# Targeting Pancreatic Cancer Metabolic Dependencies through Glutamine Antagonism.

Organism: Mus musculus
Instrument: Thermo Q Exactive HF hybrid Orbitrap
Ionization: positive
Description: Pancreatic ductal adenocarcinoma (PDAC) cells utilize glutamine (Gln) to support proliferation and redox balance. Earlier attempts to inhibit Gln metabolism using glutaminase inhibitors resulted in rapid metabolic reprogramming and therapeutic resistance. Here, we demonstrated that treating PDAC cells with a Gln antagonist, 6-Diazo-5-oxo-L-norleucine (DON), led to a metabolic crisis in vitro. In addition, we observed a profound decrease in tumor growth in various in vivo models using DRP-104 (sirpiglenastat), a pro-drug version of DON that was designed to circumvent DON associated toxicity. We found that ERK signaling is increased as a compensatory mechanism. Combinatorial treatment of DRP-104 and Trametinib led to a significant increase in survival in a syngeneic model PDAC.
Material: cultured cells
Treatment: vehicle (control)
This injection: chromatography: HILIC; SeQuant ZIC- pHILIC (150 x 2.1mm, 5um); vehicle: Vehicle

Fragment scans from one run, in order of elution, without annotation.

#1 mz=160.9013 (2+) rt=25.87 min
160.9012 = 1000; 121.9949 = 378; 78.0495 = 366; 78.0617 = 323; 121.9767 = 319; 121.9524 = 291; 78.0715 = 271; 78.0773 = 161; 78.0376 = 147; 125.9008 = 114; 125.8891 = 107; 78.0860 = 105; 122.0143 = 95; 78.0672 = 90; 91.7497 = 88; 121.9278 = 85; 107.9334 = 82; 84.6812 = 75

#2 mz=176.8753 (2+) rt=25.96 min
176.8755 = 1000; 121.9669 = 255; 121.9918 = 231; 78.0719 = 224; 121.9471 = 212; 78.0489 = 195; 78.0586 = 150; 78.0842 = 87; 121.9773 = 77; 78.0383 = 77; 121.9272 = 72; 122.0172 = 62; 125.9123 = 57; 78.0639 = 55; 107.9450 = 52; 78.0276 = 48; 78.0763 = 43; 107.9552 = 40

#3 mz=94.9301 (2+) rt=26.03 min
68.0503 = 1000; 94.9304 = 769; 78.0624 = 574; 54.0347 = 438; 78.0504 = 435; 78.0758 = 366; 78.0704 = 209; 78.0840 = 149; 108.0054 = 144; 78.0569 = 124; 78.0465 = 115; 54.2164 = 115; 78.0397 = 110; 98.6711 = 110; 108.0164 = 92

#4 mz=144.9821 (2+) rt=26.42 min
121.9656 = 1000; 62.9299 = 583; 121.9924 = 236; 121.9479 = 226; 78.0611 = 208; 78.0712 = 167; 78.0484 = 142; 78.0768 = 117; 126.0913 = 84; 78.0539 = 81; 78.0666 = 80; 78.0861 = 71; 122.0031 = 70; 78.0409 = 58; 54.2173 = 58; 126.0803 = 57; 108.1059 = 54; 121.9083 = 49

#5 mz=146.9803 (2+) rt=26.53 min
123.9646 = 1000; 64.9281 = 467; 121.9933 = 450; 78.0732 = 379; 121.9632 = 334; 121.9741 = 321; 121.9505 = 304; 78.0576 = 292; 78.0824 = 238; 78.0509 = 210; 78.0629 = 185; 78.0456 = 163; 121.9831 = 149; 122.0117 = 148; 78.0257 = 129; 121.9263 = 127; 125.9831 = 119; 78.0673 = 119

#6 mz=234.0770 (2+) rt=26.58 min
144.9934 = 1000; 234.0770 = 761; 121.9687 = 352; 78.0722 = 283; 121.9446 = 271; 112.0735 = 235; 121.9959 = 220; 78.0665 = 175; 121.9847 = 168; 78.0515 = 146; 78.0459 = 146; 213.6177 = 138; 78.0577 = 128; 126.1301 = 96; 108.1414 = 94; 78.0809 = 94; 122.0124 = 82; 121.8989 = 82

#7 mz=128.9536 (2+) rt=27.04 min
128.9537 = 1000; 62.9826 = 276; 121.9703 = 271; 78.0723 = 204; 78.0611 = 183; 121.9924 = 180; 78.0475 = 140; 121.9442 = 126; 78.0828 = 89; 126.0182 = 68; 121.9284 = 65; 122.0137 = 63; 78.0393 = 62; 121.9550 = 60; 78.0531 = 60; 61.9747 = 44; 126.0077 = 42; 54.2035 = 41

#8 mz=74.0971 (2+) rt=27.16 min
74.0972 = 1000; 78.0496 = 160; 78.0742 = 153; 78.0628 = 114; 78.0571 = 71; 78.0846 = 55; 78.0354 = 36; 78.0805 = 34; 87.3072 = 34; 78.0399 = 33; 94.0421 = 31; 78.0443 = 26; 93.6691 = 25

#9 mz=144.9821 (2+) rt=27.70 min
121.9662 = 1000; 62.9299 = 562; 78.0610 = 203; 78.0731 = 158; 121.9941 = 158; 78.0517 = 129; 78.0427 = 67; 78.0778 = 66; 78.0848 = 64; 122.0038 = 61; 78.0655 = 61; 121.9235 = 55; 121.9349 = 54; 93.7897 = 54; 122.0160 = 52; 78.0371 = 50; 78.0162 = 49; 126.0861 = 49

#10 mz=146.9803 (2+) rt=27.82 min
123.9646 = 1000; 121.9675 = 645; 64.9281 = 535; 121.9872 = 463; 78.0688 = 400; 78.0579 = 367; 78.0500 = 288; 121.9502 = 183; 121.9245 = 176; 78.0367 = 174; 121.9400 = 173; 78.0801 = 172; 78.0445 = 165; 126.2435 = 140; 108.2363 = 137; 122.0092 = 126; 54.2015 = 120; 126.2214 = 116

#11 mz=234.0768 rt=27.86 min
144.9931 = 1000; 234.0773 = 875; 112.0737 = 189; 121.9662 = 110; 78.0492 = 106; 121.9495 = 102; 121.9885 = 85; 78.0662 = 66; 78.0583 = 66; 121.9784 = 64; 78.0700 = 53; 78.0754 = 52; 78.0359 = 45; 78.0637 = 42; 163.0031 = 39; 121.9225 = 38; 126.0454 = 37; 121.9999 = 33

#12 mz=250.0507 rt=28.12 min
250.0516 = 1000; 160.9670 = 744; 121.9675 = 512; 78.0493 = 451; 121.9950 = 417; 121.9456 = 403; 78.0605 = 363; 78.0746 = 333; 213.2310 = 304; 78.0824 = 222; 121.9561 = 191; 78.0689 = 191; 121.9776 = 190; 78.0651 = 170; 78.0390 = 166; 121.9253 = 142; 108.0936 = 142; 126.0695 = 135

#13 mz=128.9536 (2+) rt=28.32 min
128.9538 = 1000; 62.9826 = 301; 121.9644 = 276; 78.0474 = 216; 78.0589 = 209; 121.9935 = 199; 121.9415 = 193; 121.9827 = 147; 78.0734 = 143; 78.0678 = 141; 78.0350 = 119; 78.0822 = 100; 121.9519 = 92; 126.2550 = 84; 108.2455 = 73; 122.0110 = 73; 121.9195 = 53; 62.9859 = 51

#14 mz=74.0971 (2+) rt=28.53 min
74.0972 = 1000; 78.0751 = 150; 78.0663 = 136; 78.0535 = 127; 78.0413 = 75; 78.0807 = 61; 78.0485 = 54; 78.0603 = 52; 78.0903 = 37; 78.0854 = 36; 87.4752 = 30; 93.7154 = 30; 54.2198 = 28; 52.2946 = 28; 63.3129 = 28; 78.0370 = 28; 86.5698 = 26; 57.0331 = 25

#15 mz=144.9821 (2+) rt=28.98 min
121.9652 = 1000; 62.9299 = 689; 78.0725 = 389; 78.0496 = 346; 78.0596 = 284; 121.9969 = 253; 121.9436 = 169; 126.3696 = 135; 121.9751 = 132; 78.0650 = 124; 93.7911 = 108; 78.0836 = 104; 126.3583 = 93; 121.9255 = 93; 108.3469 = 87; 126.3481 = 86; 78.0412 = 76; 78.0360 = 76

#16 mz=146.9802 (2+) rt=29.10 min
123.9645 = 1000; 121.9684 = 831; 78.0623 = 751; 121.9959 = 594; 78.0510 = 593; 64.9282 = 474; 121.9463 = 466; 121.9789 = 338; 78.0710 = 337; 126.3692 = 255; 78.0847 = 220; 108.3444 = 186; 54.2155 = 166; 78.0404 = 150; 78.0665 = 137; 121.9258 = 137; 100.7526 = 135; 54.2037 = 132

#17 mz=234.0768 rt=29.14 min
144.9931 = 1000; 234.0771 = 782; 112.0737 = 211; 121.9698 = 140; 121.9949 = 99; 121.9512 = 89; 78.0622 = 84; 78.0746 = 60; 78.0523 = 53; 78.0468 = 50; 78.0691 = 46; 163.0034 = 40; 78.0371 = 37

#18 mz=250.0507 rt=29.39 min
250.0511 = 1000; 121.9661 = 772; 160.9671 = 733; 121.9445 = 582; 78.0694 = 539; 78.0490 = 489; 78.0602 = 457; 121.9838 = 339; 213.2216 = 318; 78.0549 = 211; 122.0112 = 206; 78.0373 = 193; 78.0770 = 175; 78.0825 = 147; 121.9950 = 146; 121.9233 = 139; 78.0257 = 121; 122.0006 = 114

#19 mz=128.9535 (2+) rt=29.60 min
128.9536 = 1000; 62.9825 = 290; 121.9457 = 267; 121.9627 = 260; 78.0465 = 245; 121.9853 = 229; 78.0720 = 214; 78.0601 = 185; 121.9770 = 168; 78.0635 = 132; 78.0666 = 119; 121.9350 = 119; 121.9980 = 105; 126.2730 = 102; 78.0546 = 92; 121.9181 = 81; 78.0830 = 71; 78.0225 = 61

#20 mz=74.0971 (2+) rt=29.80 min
74.0972 = 1000; 78.0704 = 169; 78.0480 = 152; 78.0604 = 112; 78.0529 = 87; 78.0800 = 51; 78.0363 = 44; 78.0846 = 42; 93.8069 = 39; 78.0412 = 35; 60.9629 = 32; 54.2151 = 31; 72.4502 = 30; 78.1052 = 28; 58.1033 = 26; 93.7986 = 24; 79.1364 = 24
